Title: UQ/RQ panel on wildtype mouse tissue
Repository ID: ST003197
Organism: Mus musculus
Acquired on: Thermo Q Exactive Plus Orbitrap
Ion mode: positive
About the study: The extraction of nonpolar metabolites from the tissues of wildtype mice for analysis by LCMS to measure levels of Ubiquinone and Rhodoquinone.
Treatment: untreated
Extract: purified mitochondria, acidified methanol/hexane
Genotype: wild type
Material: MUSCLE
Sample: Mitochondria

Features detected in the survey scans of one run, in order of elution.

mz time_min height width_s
974.576 0.48 3.0e4 4
930.548 0.48 2.9e4 3
926.759 0.48 2.8e4 3
768.564 0.48 2.7e4 3
759.232 0.48 2.4e4 3
858.703 0.48 2.2e4 3
702.535 0.48 1.9e4 3
814.676 0.48 1.8e4 2
644.171 0.48 1.6e4 3
747.523 0.48 1.5e4 4
641.367 0.48 1.4e4 5
868.516 0.48 1.4e4 2
679.489 0.48 1.2e4 2
820.602 0.48 1.2e4 3
824.484 0.48 5.1e4 2
813.684 0.48 3.8e4 5
954.790 0.48 3.7e4 3
832.587 0.48 3.2e4 3
741.463 0.48 3.0e4 1
722.503 0.48 2.8e4 3
644.498 0.48 2.6e4 4
730.571 0.48 2.5e4 4
784.480 0.48 2.4e4 1
665.456 0.48 2.3e4 1
718.570 0.48 2.2e4 3
614.483 0.48 1.8e4 3
622.363 0.48 1.7e4 2
656.128 0.48 1.6e4 1
638.157 0.48 1.2e4 2
732.554 0.48 4.8e4 3
811.329 0.48 4.1e4 1
787.596 0.48 3.4e4 4
816.711 0.48 3.0e4 4
720.564 0.48 2.5e4 5
654.128 0.48 2.3e4 1
809.314 0.48 2.2e4 1
814.531 0.48 2.1e4 2
686.555 0.48 1.9e4 1
651.532 0.48 1.8e4 3
602.177 0.48 1.7e4 1
